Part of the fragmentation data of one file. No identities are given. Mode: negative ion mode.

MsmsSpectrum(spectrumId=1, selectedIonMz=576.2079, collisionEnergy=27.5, peak_mz=np.array([59.0125, 60.0159, 61.0167, 61.9870, 268.0382, 269.0452]), I=np.array([756, 76, 89, 1000, 18, 92]))

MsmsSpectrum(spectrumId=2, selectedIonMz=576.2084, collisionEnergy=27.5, peak_mz=np.array([59.0125, 61.9870, 268.0381, 269.0452]), I=np.array([31, 1000, 10, 48]))

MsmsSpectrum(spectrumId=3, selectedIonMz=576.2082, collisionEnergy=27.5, peak_mz=np.array([59.0125, 61.9870, 269.0452]), I=np.array([39, 1000, 34]))

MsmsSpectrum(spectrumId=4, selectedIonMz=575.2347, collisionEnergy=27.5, peak_mz=np.array([59.0125, 71.0125, 73.0281, 85.0282, 89.0231, 101.0232, 103.0388, 113.0233, 195.1383, 241.1442, 265.0928, 265.1429, 307.1034, 333.0825]), I=np.array([340, 177, 71, 184, 154, 146, 328, 89, 234, 760, 1000, 272, 166, 789]))

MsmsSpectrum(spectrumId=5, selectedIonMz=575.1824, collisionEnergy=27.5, peak_mz=np.array([59.0125, 67.0176, 71.0125, 85.0283, 93.0333, 108.0204, 111.0439, 137.0236, 152.0105, 155.0343, 173.0446, 233.0661, 234.0696, 265.0932]), I=np.array([667, 75, 78, 54, 362, 50, 89, 51, 62, 50, 982, 1000, 43, 64]))

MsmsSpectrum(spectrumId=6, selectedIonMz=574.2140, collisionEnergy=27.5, peak_mz=np.array([59.0124, 61.9870, 349.1649]), I=np.array([18, 1000, 30]))

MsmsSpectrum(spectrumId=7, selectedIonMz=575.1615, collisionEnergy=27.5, peak_mz=np.array([71.0125, 73.0282, 85.0282, 95.0126, 97.0283, 101.0231, 108.0205, 109.0285, 113.0232, 115.0389, 152.0105, 153.0185, 315.0722, 575.1612]), I=np.array([101, 37, 84, 36, 53, 44, 488, 248, 43, 85, 662, 221, 111, 1000]))

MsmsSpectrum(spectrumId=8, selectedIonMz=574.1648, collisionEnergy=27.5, peak_mz=np.array([59.0125, 61.9869, 71.0126, 73.0281, 74.0236, 75.0074, 99.9246, 101.0595, 114.0550, 116.9275, 117.0182, 117.9278, 369.1341, 370.2027]), I=np.array([161, 32, 34, 70, 34, 121, 124, 40, 68, 1000, 73, 45, 32, 36]))

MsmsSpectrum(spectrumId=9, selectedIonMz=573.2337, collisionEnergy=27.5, peak_mz=np.array([59.0125, 61.9869, 67.0176, 68.9969, 85.0281, 87.0439, 88.0472, 101.0597, 111.0076, 371.1859, 415.2097, 485.2545, 529.2437, 530.2471]), I=np.array([70, 18, 337, 69, 21, 1000, 18, 32, 77, 21, 28, 103, 593, 88]))

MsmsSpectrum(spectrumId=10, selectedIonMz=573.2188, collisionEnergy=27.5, peak_mz=np.array([57.0332, 59.0125, 71.0125, 85.0282, 89.0232, 101.0232, 103.0389, 113.0233, 195.1383, 239.1284, 263.1286, 265.0927, 307.1034, 333.0826]), I=np.array([192, 337, 177, 195, 156, 131, 355, 76, 344, 422, 222, 1000, 233, 665]))

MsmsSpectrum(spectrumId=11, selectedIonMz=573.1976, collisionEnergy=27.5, peak_mz=np.array([59.0125, 71.0125, 85.0282, 101.0232, 113.0233, 133.0648, 134.0363, 149.0598, 175.0755, 219.0656, 369.1339, 370.1373, 513.3038, 531.3138]), I=np.array([470, 97, 52, 43, 49, 108, 246, 173, 47, 313, 1000, 105, 157, 54]))

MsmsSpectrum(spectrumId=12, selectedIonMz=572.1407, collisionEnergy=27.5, peak_mz=np.array([116.0495, 159.0313, 160.0394, 161.0430, 190.0263, 204.0294, 205.0500, 218.0451, 292.0615, 324.0873, 366.0824, 367.1012, 572.1404]), I=np.array([39, 10, 1000, 42, 15, 41, 13, 28, 14, 35, 164, 22, 75]))

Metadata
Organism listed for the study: Citrus trifoliata
Instrument: Q Exactive
Data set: Reference metabolome of Citrus trifoliata, several tissues, redundant spectra removed
